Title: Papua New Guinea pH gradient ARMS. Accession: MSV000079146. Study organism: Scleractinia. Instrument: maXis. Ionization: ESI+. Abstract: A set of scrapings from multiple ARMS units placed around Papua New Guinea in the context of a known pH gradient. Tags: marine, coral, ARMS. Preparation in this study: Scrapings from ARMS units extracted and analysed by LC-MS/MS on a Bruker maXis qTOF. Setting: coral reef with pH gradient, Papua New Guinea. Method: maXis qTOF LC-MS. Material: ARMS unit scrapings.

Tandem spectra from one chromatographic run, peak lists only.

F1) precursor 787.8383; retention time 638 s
masses <- c(158.9642, 200.9660, 226.9490, 226.9977, 242.9164, 243.9348, 268.9355, 308.8889, 310.9331, 362.9258, 362.9838, 364.9240, 378.9170, 394.8996, 404.9330, 430.8904, 430.9214, 431.9031, 431.9362, 446.8908, 450.0399, 472.8977, 480.3185, 490.9494, 495.2405, 532.8523, 540.8920, 577.9245, 658.8053, 663.8208, 696.8798, 718.4261, 720.5454, 723.5240, 785.3682, 785.5800)
heights <- c(17, 13, 100, 10, 12, 15, 13, 13, 15, 18, 15, 12, 36, 10, 13, 14, 17, 15, 10, 14, 15, 11, 10, 10, 14, 11, 12, 16, 11, 12, 11, 11, 16, 11, 14, 21)

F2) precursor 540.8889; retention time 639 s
masses <- c(106.9563, 128.9525, 129.9910, 132.9882, 134.9961, 158.9633, 174.9362, 183.9652, 197.9780, 200.9518, 221.9762, 226.9504, 242.9409, 265.9552, 307.9415, 336.9783, 346.2140, 362.9304, 366.9146, 399.8741, 419.2048, 458.7788, 462.1994, 482.5407, 501.5891, 502.4987, 537.6033, 538.2506, 539.3721)
heights <- c(11, 13, 16, 11, 18, 13, 13, 5, 10, 100, 15, 25, 29, 25, 12, 16, 13, 15, 10, 13, 12, 8, 9, 10, 10, 16, 14, 13, 14)

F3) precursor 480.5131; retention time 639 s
masses <- c(90.9731, 113.0717, 158.9695, 198.9565, 226.9555, 238.9559, 257.0461, 258.9609, 263.1959, 299.1106, 362.9607, 381.0464, 385.7702, 390.8519, 403.2640, 406.8167, 413.2646, 417.2065, 421.2650, 478.3236, 480.5128)
heights <- c(10, 16, 17, 6, 13, 9, 14, 14, 11, 9, 9, 12, 6, 8, 8, 6, 8, 10, 12, 10, 100)

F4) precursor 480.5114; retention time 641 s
masses <- c(107.9653, 139.1093, 173.0858, 193.1415, 200.9493, 211.0112, 226.9500, 228.7554, 228.8488, 231.0639, 243.9413, 256.2591, 275.8960, 277.1801, 284.3026, 294.1275, 324.1951, 332.1627, 345.1675, 360.2291, 377.2533, 411.1764, 445.1897, 478.2581, 480.5157)
heights <- c(10, 8, 8, 3, 12, 10, 6, 3, 3, 8, 7, 10, 9, 11, 7, 8, 10, 7, 3, 6, 6, 7, 10, 11, 100)

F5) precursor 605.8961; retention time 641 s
masses <- c(129.9901, 158.9621, 165.0055, 174.9340, 197.9740, 200.9507, 223.0840, 226.9534, 243.9382, 250.1567, 265.9651, 266.9680, 267.9607, 268.9618, 282.3128, 291.2437, 294.9393, 305.1927, 319.1587, 325.1884, 334.2079, 336.9201, 349.2616, 354.8853, 362.9159, 366.9071, 377.2456, 384.1223, 401.9630, 430.9197, 438.1964, 463.1978, 531.9344, 537.2491, 537.3073, 589.3823)
heights <- c(16, 32, 15, 15, 12, 100, 11, 46, 16, 15, 76, 13, 16, 12, 16, 16, 15, 12, 15, 11, 15, 30, 17, 11, 15, 16, 13, 12, 19, 14, 13, 11, 16, 19, 12, 11)

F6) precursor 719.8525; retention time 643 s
masses <- c(129.9874, 132.9882, 158.9644, 175.9538, 226.9486, 243.9595, 244.9207, 256.9600, 274.9080, 311.9357, 325.2156, 336.9282, 337.1279, 362.9281, 363.9410, 378.9159, 394.8874, 397.2162, 404.9169, 430.8157, 430.9107, 431.9235, 436.4352, 442.2754, 447.9042, 464.8432, 469.9146, 470.9259, 472.9016, 498.9073, 512.9833, 537.9357, 575.3290, 638.8375, 649.4232, 717.5529)
heights <- c(14, 14, 26, 14, 100, 15, 12, 18, 14, 14, 18, 24, 14, 49, 14, 20, 13, 12, 13, 14, 24, 12, 12, 14, 15, 12, 12, 12, 17, 19, 19, 14, 12, 14, 14, 13)

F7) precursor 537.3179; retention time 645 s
masses <- c(109.1034, 129.9863, 130.9695, 142.9389, 158.9645, 197.9769, 198.9538, 200.9508, 219.1920, 226.9553, 231.9265, 250.2539, 251.2497, 262.2480, 262.2992, 265.9587, 265.9930, 268.8439, 280.2664, 282.2723, 282.3191, 305.1784, 311.9252, 336.9330, 344.1325, 399.2657, 420.9059, 475.5758, 476.3182, 477.3027, 478.2859, 487.8848, 491.2931, 499.2386, 535.3383, 537.3207)
heights <- c(15, 43, 17, 59, 20, 15, 12, 61, 20, 35, 11, 16, 14, 16, 20, 37, 13, 13, 13, 13, 17, 26, 12, 13, 13, 17, 11, 17, 19, 26, 14, 15, 11, 16, 22, 100)

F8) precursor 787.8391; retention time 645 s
masses <- c(129.9897, 135.0505, 158.9639, 174.9363, 190.9102, 226.9485, 228.9598, 243.9423, 256.9632, 265.9508, 294.9447, 310.9303, 362.9250, 378.9156, 379.9185, 396.9427, 430.9184, 437.2589, 446.9072, 447.9046, 468.9544, 469.9203, 472.9001, 514.8876, 515.9143, 520.2571, 537.3281, 540.8848, 582.8915, 598.8405, 673.9084, 676.8823, 686.9540, 783.6003, 784.5018, 785.4715)
heights <- c(18, 17, 24, 17, 16, 100, 19, 38, 15, 21, 47, 25, 51, 34, 25, 26, 25, 17, 23, 17, 17, 33, 17, 32, 22, 15, 26, 23, 21, 24, 19, 15, 19, 23, 23, 18)

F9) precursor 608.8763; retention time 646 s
masses <- c(90.9767, 135.0037, 158.9635, 197.9637, 200.9523, 212.9722, 225.0763, 226.9507, 226.9882, 242.9158, 244.9268, 266.9671, 270.9763, 333.9432, 334.2104, 336.9269, 362.9058, 362.9341, 371.1617, 379.9007, 381.3062, 397.1323, 401.9327, 402.9438, 404.9097, 406.9527, 412.0552, 413.8995, 472.9110, 496.8749, 515.8804, 537.3265, 538.9277, 539.3575, 583.8901, 588.4627)
heights <- c(12, 20, 15, 15, 64, 14, 20, 50, 14, 19, 25, 20, 24, 12, 17, 100, 11, 33, 13, 13, 17, 22, 43, 15, 98, 12, 14, 15, 32, 21, 15, 14, 14, 27, 14, 14)

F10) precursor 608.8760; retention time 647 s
masses <- c(135.0039, 140.9601, 158.9657, 200.9517, 226.9518, 243.9401, 265.9635, 266.9592, 268.9581, 270.9766, 319.1759, 320.2719, 333.9600, 334.2255, 336.9277, 362.9227, 379.9323, 399.2417, 401.9392, 404.9073, 406.9514, 430.9189, 431.9234, 472.9023, 473.8969, 475.9664, 498.8983, 511.9156, 515.9399, 573.2925, 579.9016, 586.3606, 598.8696, 606.6334, 607.3027, 607.3674)
heights <- c(15, 11, 10, 35, 69, 13, 22, 13, 19, 26, 12, 13, 15, 18, 100, 12, 15, 12, 12, 24, 16, 10, 12, 19, 12, 14, 14, 14, 13, 12, 10, 13, 12, 10, 11, 11)

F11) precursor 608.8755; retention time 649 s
masses <- c(120.0018, 129.9831, 158.9689, 197.9713, 198.9794, 200.9529, 201.9493, 202.9630, 226.9490, 227.9585, 229.9550, 243.9379, 265.9630, 266.9713, 267.9706, 270.9758, 294.9415, 336.9308, 336.9788, 337.9288, 347.9611, 362.9267, 364.3087, 367.2166, 401.9458, 404.9168, 406.9179, 430.9128, 447.9066, 469.9383, 472.8952, 490.2666, 514.9379, 540.9181, 571.9602, 576.1706)
heights <- c(16, 15, 24, 19, 18, 69, 14, 12, 60, 21, 16, 13, 37, 13, 21, 21, 22, 100, 29, 16, 15, 52, 13, 13, 31, 44, 15, 19, 13, 12, 30, 13, 14, 13, 17, 13)

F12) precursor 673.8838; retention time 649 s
masses <- c(129.9922, 158.9580, 159.9751, 197.9750, 200.9517, 218.9213, 221.9737, 226.9498, 242.9259, 243.9196, 265.9629, 266.0129, 267.9673, 268.9374, 315.1325, 320.2583, 320.9781, 325.2387, 336.9282, 337.0153, 362.9216, 369.8873, 379.9175, 399.1947, 404.9303, 405.9109, 437.1723, 447.8982, 469.2397, 469.9226, 498.9105, 511.9076, 562.4334, 583.8922, 624.8766, 657.5245)
heights <- c(13, 15, 18, 14, 62, 17, 18, 86, 17, 17, 100, 15, 11, 15, 15, 13, 20, 14, 50, 13, 16, 14, 21, 15, 15, 14, 12, 26, 11, 14, 25, 11, 14, 12, 15, 13)

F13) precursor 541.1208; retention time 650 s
masses <- c(129.9864, 132.9837, 158.9629, 159.9648, 200.9512, 201.9589, 202.0592, 202.9542, 221.9704, 223.0866, 226.9510, 233.0766, 239.9630, 241.1020, 247.1248, 253.1017, 265.9605, 268.9353, 270.9822, 311.9358, 333.1895, 336.9307, 339.1408, 369.9747, 400.0096, 402.2976, 474.3700, 499.7635, 518.3704, 532.5121, 539.3164, 539.4232, 541.1207)
heights <- c(8, 4, 14, 9, 46, 9, 4, 4, 5, 7, 27, 8, 4, 7, 7, 2, 11, 6, 10, 8, 6, 7, 8, 6, 7, 6, 5, 4, 5, 3, 7, 5, 100)

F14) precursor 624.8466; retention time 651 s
masses <- c(148.9429, 158.9622, 174.9337, 216.9187, 218.9219, 226.9532, 232.9794, 239.9969, 269.0757, 280.8964, 282.0717, 284.0036, 284.9099, 284.9871, 300.2201, 301.2278, 313.3011, 336.9099, 337.9251, 355.1510, 362.9305, 375.9628, 381.1864, 394.8795, 404.9485, 420.8895, 423.1790, 430.9232, 461.9044, 469.3553, 473.9063, 507.9384, 524.8474, 542.8722, 558.7994, 623.2549)
heights <- c(13, 17, 18, 14, 22, 100, 18, 13, 13, 12, 17, 16, 12, 12, 11, 14, 12, 13, 13, 11, 13, 13, 13, 16, 12, 14, 11, 15, 13, 15, 12, 14, 11, 11, 17, 16)

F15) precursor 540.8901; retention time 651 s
masses <- c(93.0057, 129.9854, 158.9680, 159.1821, 197.9695, 198.9536, 198.9873, 200.9509, 201.9572, 202.9597, 226.9475, 242.9222, 243.9283, 265.9565, 266.9674, 269.0721, 276.9276, 286.0764, 296.2982, 332.0132, 340.0720, 380.9024, 441.3046, 473.2433, 474.2699, 497.2968, 513.0325, 533.1870, 534.9438, 537.8892, 538.5125, 538.5781, 539.3383)
heights <- c(16, 14, 14, 5, 11, 18, 14, 100, 5, 8, 13, 15, 12, 23, 11, 12, 13, 15, 11, 17, 9, 16, 21, 12, 12, 12, 15, 8, 6, 5, 5, 7, 19)

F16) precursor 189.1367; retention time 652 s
masses <- c(108.9018, 115.0547, 132.0854, 134.0959, 135.1023, 146.0951, 147.1026, 148.1133, 149.1186, 149.8330, 150.1236, 158.0774, 159.0899, 160.0955, 173.1089, 174.0896, 174.1133, 174.1369, 175.1336, 186.1255, 189.1405)
heights <- c(17, 13, 17, 100, 16, 15, 13, 13, 33, 10, 17, 13, 16, 10, 8, 5, 10, 25, 15, 11, 18)

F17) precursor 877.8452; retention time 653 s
masses <- c(158.9629, 217.1077, 226.9482, 227.9548, 242.9180, 265.9623, 294.9380, 332.9240, 336.9238, 363.9393, 364.9385, 367.2575, 401.9311, 430.9139, 432.9370, 432.9825, 469.9158, 472.8947, 498.9043, 498.9133, 500.9426, 519.5078, 537.9100, 540.9002, 542.2504, 542.4497, 547.4020, 556.8810, 566.8760, 605.9077, 607.4517, 608.8816, 711.1038, 735.8118, 855.8254, 861.4704)
heights <- c(19, 15, 100, 16, 21, 35, 17, 18, 15, 19, 22, 18, 23, 29, 19, 19, 21, 56, 16, 15, 17, 16, 17, 19, 18, 15, 16, 23, 21, 16, 19, 45, 17, 20, 21, 16)

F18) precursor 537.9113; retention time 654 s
masses <- c(90.9808, 129.9874, 158.9641, 175.9567, 179.9629, 197.9727, 198.9620, 200.9530, 207.1379, 218.9183, 221.9647, 226.9566, 228.9541, 238.9625, 248.0239, 255.1166, 255.2946, 265.9612, 266.2921, 267.9607, 362.9272, 467.2241, 470.3006, 505.6989, 534.5493, 535.3179, 535.3962, 536.2808)
heights <- c(11, 38, 24, 10, 5, 11, 15, 100, 10, 13, 16, 22, 8, 13, 10, 11, 15, 16, 8, 15, 5, 8, 7, 6, 7, 7, 13, 10)

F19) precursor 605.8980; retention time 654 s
masses <- c(129.9850, 158.9572, 159.9675, 171.0495, 180.0617, 199.0944, 200.9516, 201.9605, 221.9644, 226.9509, 227.9494, 243.9426, 244.9774, 265.9621, 266.9745, 268.9346, 295.1386, 298.9218, 302.9820, 308.8472, 310.9388, 333.0337, 336.9312, 362.9234, 435.1605, 447.2917, 495.5775, 521.4023, 529.4998, 537.3412, 537.4105, 541.3901, 542.9286, 556.5771, 602.5581, 603.4144)
heights <- c(18, 14, 10, 9, 9, 9, 100, 10, 13, 40, 9, 27, 10, 88, 10, 17, 16, 13, 17, 9, 9, 12, 31, 21, 10, 14, 8, 18, 13, 13, 13, 8, 11, 9, 9, 11)

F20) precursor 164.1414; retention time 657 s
masses <- c(91.0568, 92.0622, 117.0552, 119.0705, 120.0778, 120.0999, 121.0921, 122.0972, 124.0755, 131.0768, 132.0629, 133.0734, 134.0974, 134.1177, 135.1036, 135.9516, 136.1048, 146.1006, 147.0813, 148.1099, 149.1209, 150.1991, 162.1244)
heights <- c(6, 6, 8, 4, 7, 7, 6, 7, 8, 6, 6, 5, 41, 5, 100, 7, 6, 7, 6, 19, 18, 3, 5)

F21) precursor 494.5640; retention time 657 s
masses <- c(158.9678, 216.9177, 218.9066, 226.8661, 226.9501, 261.1567, 268.2965, 289.0640, 300.1758, 306.9476, 352.0530, 357.1610, 359.1836, 366.1649, 379.1576, 380.1814, 397.0822, 409.3665, 452.5052, 454.3189, 463.2493, 490.8397, 492.2252, 492.3047, 494.5643)
heights <- c(7, 7, 5, 6, 11, 6, 5, 4, 5, 5, 5, 5, 3, 7, 3, 4, 3, 5, 7, 6, 7, 3, 3, 6, 100)

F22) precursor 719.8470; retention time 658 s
masses <- c(158.9654, 200.9533, 226.9498, 234.2544, 242.9232, 243.9461, 265.9500, 292.1513, 293.1523, 300.0861, 313.1044, 317.0007, 348.2210, 350.2554, 354.8892, 360.3274, 362.9232, 378.9174, 391.9080, 403.3129, 420.8862, 430.9219, 439.3096, 472.8992, 498.9550, 511.9031, 514.8748, 515.7738, 529.9090, 559.9018, 612.8660, 625.0359, 634.8962, 653.5959, 688.4113, 699.5678)
heights <- c(35, 15, 100, 12, 28, 13, 17, 15, 12, 10, 17, 14, 13, 11, 12, 11, 22, 14, 13, 13, 10, 12, 13, 22, 16, 13, 13, 14, 13, 12, 11, 12, 14, 12, 11, 14)

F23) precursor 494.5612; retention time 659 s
masses <- c(118.0500, 158.9625, 195.1021, 201.0709, 218.9245, 223.1318, 226.9523, 240.2628, 256.9576, 260.0999, 270.3184, 280.1472, 288.9290, 289.1455, 295.1493, 336.9426, 338.8083, 343.3069, 348.8753, 357.1501, 365.6779, 366.2604, 368.1367, 492.0138, 494.5663)
heights <- c(7, 12, 9, 3, 5, 9, 9, 6, 7, 5, 4, 5, 6, 4, 4, 4, 3, 6, 3, 4, 3, 3, 2, 3, 100)

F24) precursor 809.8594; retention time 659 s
masses <- c(150.1268, 154.9137, 158.9625, 159.9652, 200.9534, 226.9524, 227.9539, 229.2858, 265.9631, 325.2032, 333.9428, 336.9255, 352.8987, 375.9445, 376.9408, 385.2353, 394.2956, 401.9369, 404.9075, 430.9175, 437.8971, 447.8998, 463.3398, 469.9264, 470.2668, 470.9403, 472.9048, 473.9077, 498.8984, 505.0465, 505.1852, 566.9059, 582.8882, 601.7679, 718.8705, 721.6639)
heights <- c(26, 12, 33, 12, 11, 100, 19, 11, 15, 14, 17, 26, 11, 11, 12, 14, 12, 23, 22, 33, 11, 11, 14, 20, 13, 11, 20, 13, 17, 11, 11, 10, 12, 12, 10, 13)

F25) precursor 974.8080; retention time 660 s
masses <- c(97.9897, 106.9501, 129.9895, 158.9640, 226.9511, 265.9560, 270.9770, 294.9446, 362.9246, 363.9468, 370.0507, 404.9239, 422.1310, 430.9140, 431.0135, 431.9147, 432.9030, 498.9005, 499.9052, 519.1086, 566.8905, 567.0334, 567.8896, 568.9021, 624.8350, 634.8792, 636.8991, 656.5023, 702.8675, 703.8433, 762.8179, 768.1558, 770.8569, 906.7945, 908.1134, 974.8004)
heights <- c(18, 14, 12, 22, 100, 15, 20, 14, 55, 14, 15, 16, 15, 90, 13, 13, 13, 71, 14, 14, 96, 15, 26, 27, 13, 51, 16, 13, 65, 13, 16, 16, 19, 16, 13, 27)

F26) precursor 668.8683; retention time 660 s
masses <- c(158.9643, 159.9771, 174.9466, 177.9099, 226.9488, 235.1317, 242.9221, 243.9406, 258.1798, 263.1343, 270.9688, 294.9401, 296.9973, 328.0361, 328.2343, 362.9233, 363.9187, 396.8827, 428.1755, 430.9099, 431.9213, 462.9823, 466.8701, 469.0227, 480.8891, 498.9046, 499.8975, 500.8979, 530.9006, 566.8891, 567.8867, 635.8724, 635.9627, 665.4510, 667.0383, 667.3005)
heights <- c(23, 11, 9, 14, 100, 10, 9, 15, 9, 15, 12, 14, 13, 11, 12, 44, 11, 9, 10, 51, 12, 14, 10, 12, 9, 66, 11, 17, 9, 26, 13, 10, 11, 10, 11, 9)

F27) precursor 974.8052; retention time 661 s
masses <- c(158.9596, 226.9503, 242.9217, 265.9565, 294.9339, 362.9253, 364.9219, 401.9212, 407.2372, 430.9152, 431.9142, 434.7393, 494.5569, 498.9024, 519.8652, 566.3976, 566.8869, 567.8908, 568.9391, 570.8680, 584.5195, 625.9039, 634.8745, 635.9011, 636.8683, 702.0247, 702.8627, 704.8010, 704.8962, 728.8361, 770.8497, 771.8582, 794.7910, 830.8001, 861.3811, 906.8472)
heights <- c(21, 96, 11, 10, 15, 18, 11, 13, 11, 89, 19, 10, 11, 61, 10, 9, 100, 19, 10, 13, 12, 11, 67, 14, 11, 10, 14, 12, 10, 9, 13, 14, 9, 11, 10, 13)

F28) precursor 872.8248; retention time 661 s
masses <- c(158.9641, 226.9507, 228.9531, 242.9186, 294.9322, 356.2572, 362.9317, 363.9382, 393.3020, 398.9622, 430.9166, 434.5277, 447.9087, 463.9155, 469.9361, 488.8732, 498.8843, 515.8711, 537.9069, 558.8494, 598.8338, 599.4476, 605.9016, 667.8701, 671.2122, 702.8469, 702.8798, 733.5880, 770.8655, 804.8204, 810.8558, 838.8293, 838.9944, 839.8209, 868.8091, 870.6813)
heights <- c(10, 100, 15, 12, 20, 11, 12, 23, 9, 9, 63, 13, 12, 15, 15, 14, 13, 13, 13, 15, 14, 15, 12, 10, 11, 10, 10, 13, 12, 12, 12, 15, 18, 13, 10, 12)

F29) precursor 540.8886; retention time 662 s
masses <- c(107.9586, 129.9857, 132.9718, 134.0203, 135.0049, 158.9618, 173.1269, 197.9716, 200.9519, 201.0866, 207.1026, 226.9495, 243.9464, 270.9832, 283.2757, 293.1576, 334.0063, 336.8347, 336.9005, 346.9578, 362.9256, 405.2116, 408.3344, 483.2435, 484.2678, 497.4556, 537.7588, 538.3635, 539.2366, 539.3198, 539.3845)
heights <- c(12, 24, 11, 3, 11, 18, 6, 8, 100, 4, 9, 27, 9, 15, 11, 9, 13, 11, 9, 7, 5, 3, 14, 11, 7, 7, 4, 3, 6, 6, 5)

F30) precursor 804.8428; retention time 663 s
masses <- c(158.9615, 159.9542, 226.9509, 227.1199, 228.9682, 245.0761, 294.9338, 296.9420, 362.9228, 375.2173, 395.8915, 401.9333, 404.9153, 430.9168, 431.9058, 432.9114, 438.8572, 492.8854, 498.9022, 530.9962, 535.1868, 537.9057, 567.9191, 568.8808, 600.8389, 608.8937, 634.8727, 666.8132, 669.1826, 670.1919, 702.8615, 735.5084, 742.6583, 770.8423, 796.8123, 801.5156)
heights <- c(33, 12, 100, 11, 13, 8, 25, 10, 40, 10, 12, 8, 10, 35, 9, 13, 8, 10, 31, 8, 12, 9, 10, 8, 10, 12, 18, 9, 9, 8, 24, 10, 9, 36, 8, 8)

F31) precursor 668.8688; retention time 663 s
masses <- c(90.9785, 133.1027, 158.9589, 174.9358, 215.0565, 226.9493, 227.9094, 228.9532, 265.9598, 294.9339, 362.9269, 363.9377, 395.0960, 396.8800, 401.9294, 430.9121, 431.9409, 432.9238, 433.9224, 446.9700, 464.8720, 465.2060, 469.9146, 490.9521, 491.1197, 498.8979, 508.9377, 557.8668, 566.8854, 597.3933, 602.4091, 634.8800, 635.8464, 635.8966, 636.8906, 666.8215)
heights <- c(17, 15, 14, 12, 11, 100, 12, 11, 13, 12, 39, 14, 14, 16, 12, 68, 15, 13, 14, 13, 13, 43, 12, 12, 14, 27, 15, 13, 49, 14, 12, 23, 12, 18, 12, 15)

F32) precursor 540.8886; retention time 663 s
masses <- c(132.9902, 134.9990, 158.9671, 159.9668, 197.9803, 199.0877, 200.9509, 201.9427, 226.9442, 240.2615, 242.9218, 243.9340, 252.8731, 265.9579, 268.9393, 270.9815, 289.1574, 294.9426, 310.9375, 336.8421, 336.9303, 337.9241, 339.0116, 359.8801, 362.9295, 378.8924, 379.9158, 381.8851, 404.9092, 406.9242, 424.1651, 471.0802, 472.9091, 506.3415, 538.2575, 539.3801)
heights <- c(12, 13, 14, 15, 11, 12, 100, 8, 38, 12, 13, 8, 13, 50, 11, 13, 9, 10, 12, 11, 32, 9, 8, 8, 22, 8, 9, 8, 10, 10, 12, 13, 10, 13, 8, 8)

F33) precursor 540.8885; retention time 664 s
masses <- c(107.0839, 132.9996, 135.0027, 146.0665, 147.9970, 173.0827, 175.0309, 197.9779, 200.0470, 200.9513, 201.9826, 224.1935, 226.9498, 227.9699, 244.9207, 265.9641, 268.9591, 270.9885, 282.3288, 311.9249, 330.8609, 333.9402, 336.9225, 337.9283, 362.9379, 376.9122, 378.9240, 379.9203, 383.1078, 401.9423, 404.9200, 407.1577, 447.9150, 507.3101, 537.3445, 539.2557)
heights <- c(10, 12, 9, 11, 14, 19, 18, 12, 10, 85, 8, 9, 100, 15, 11, 48, 16, 22, 14, 13, 14, 9, 57, 11, 10, 14, 10, 12, 14, 10, 11, 9, 12, 11, 15, 14)

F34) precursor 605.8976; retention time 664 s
masses <- c(129.9841, 144.0005, 158.9622, 197.9726, 199.0350, 200.9520, 201.9515, 212.8242, 226.9492, 242.9439, 251.1296, 265.9602, 268.9581, 291.1716, 294.9395, 298.9073, 312.1710, 336.9356, 341.2841, 376.9161, 378.9258, 422.8552, 427.1097, 434.9020, 437.1711, 439.8883, 456.8748, 504.9327, 534.0373, 535.4547, 557.4964, 585.9361, 602.7422, 603.3923, 603.4540)
heights <- c(16, 10, 18, 17, 14, 100, 10, 4, 55, 14, 5, 53, 13, 11, 12, 4, 11, 11, 12, 11, 16, 9, 9, 9, 4, 7, 15, 6, 5, 6, 7, 4, 12, 8, 10)

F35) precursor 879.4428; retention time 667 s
masses <- c(158.9622, 217.1023, 226.9512, 227.9674, 242.9195, 259.9102, 311.1458, 336.9207, 362.9293, 401.9398, 404.9147, 430.9297, 469.9161, 472.9027, 510.6159, 537.9199, 540.8915, 541.8939, 566.8725, 569.3927, 580.2812, 583.8775, 586.8291, 608.9355, 643.8886, 651.8990, 711.0843, 719.8677, 778.9291, 811.4644, 812.4698, 813.1335, 813.4805, 835.5833, 847.0762, 851.4724)
heights <- c(14, 13, 31, 15, 13, 15, 13, 13, 23, 36, 26, 13, 41, 48, 20, 20, 23, 16, 13, 14, 14, 14, 13, 18, 12, 14, 12, 12, 14, 100, 52, 12, 24, 12, 14, 12)

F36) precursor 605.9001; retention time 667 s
masses <- c(90.9751, 129.9876, 158.9711, 197.9771, 198.9625, 200.9527, 201.9577, 226.9493, 228.9451, 239.1194, 242.9279, 252.9659, 265.9635, 266.9550, 267.9835, 285.0009, 305.9650, 310.9037, 310.9282, 336.9293, 352.8823, 362.9120, 375.9440, 382.1978, 394.3069, 404.9330, 405.1012, 446.9088, 447.2454, 494.5502, 496.0428, 510.8791, 517.2933, 602.5337, 603.3058, 603.4231)
heights <- c(11, 31, 15, 14, 9, 100, 12, 29, 14, 14, 23, 11, 89, 14, 12, 8, 9, 11, 15, 12, 11, 12, 9, 11, 12, 10, 15, 8, 9, 9, 9, 12, 12, 10, 10, 11)

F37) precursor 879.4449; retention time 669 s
masses <- c(158.9692, 200.9504, 220.1148, 226.9496, 294.9379, 295.9417, 310.9062, 336.9311, 362.9256, 401.9380, 404.9073, 404.9558, 405.9161, 446.8861, 469.9238, 472.9026, 473.2039, 474.9483, 498.9022, 499.9081, 509.3290, 515.9031, 537.2566, 540.8912, 583.9239, 608.8447, 608.8905, 634.8679, 651.9056, 760.8152, 811.4672, 812.2573, 812.4579, 813.4731, 814.4551, 879.4454)
heights <- c(12, 15, 14, 49, 11, 15, 15, 14, 11, 21, 35, 11, 13, 11, 35, 29, 15, 12, 20, 13, 14, 12, 11, 26, 12, 12, 15, 12, 12, 14, 100, 12, 77, 31, 20, 16)

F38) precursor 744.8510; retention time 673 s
masses <- c(158.9620, 174.9390, 197.9697, 226.9519, 242.9240, 265.9592, 266.9839, 268.9712, 270.9659, 333.9564, 336.9238, 337.9324, 362.9173, 362.9609, 377.1639, 380.8990, 401.8906, 401.9386, 404.9160, 430.9138, 469.9305, 470.9480, 472.9034, 473.9212, 474.8904, 475.8884, 498.9066, 540.8890, 540.8956, 544.9098, 608.8660, 637.2642, 651.8559, 702.8973, 703.8759, 719.8561)
heights <- c(13, 14, 18, 39, 14, 14, 17, 14, 19, 15, 100, 14, 33, 19, 17, 15, 16, 30, 32, 28, 46, 14, 38, 16, 21, 14, 16, 17, 20, 15, 14, 13, 16, 15, 17, 16)

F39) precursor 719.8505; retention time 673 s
masses <- c(158.9604, 200.9479, 226.9492, 242.9247, 242.9566, 243.9449, 245.9468, 265.9626, 266.9612, 281.9380, 293.1620, 294.9639, 310.9224, 333.9455, 336.9271, 349.2127, 362.9253, 362.9836, 379.9173, 380.9456, 381.2953, 402.9326, 404.9165, 421.9109, 422.8866, 430.9248, 447.3459, 447.9017, 462.8802, 466.2260, 469.9201, 588.2370, 653.5795, 691.4472, 716.4322, 717.5299)
heights <- c(13, 7, 100, 16, 6, 10, 6, 10, 6, 6, 7, 6, 5, 7, 6, 6, 9, 5, 7, 8, 6, 6, 12, 6, 7, 6, 6, 6, 6, 6, 6, 8, 7, 6, 6, 5)

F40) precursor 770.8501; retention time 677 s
masses <- c(158.9639, 226.9511, 227.9534, 294.9394, 295.9439, 304.9774, 362.9266, 363.9304, 364.9246, 369.1994, 404.9134, 429.9415, 430.9166, 431.9192, 432.9228, 432.9674, 462.2263, 498.9004, 566.8998, 567.8983, 702.8503, 767.6623)
heights <- c(18, 100, 4, 17, 3, 4, 63, 5, 4, 3, 4, 3, 49, 4, 5, 3, 3, 9, 10, 4, 3, 4)
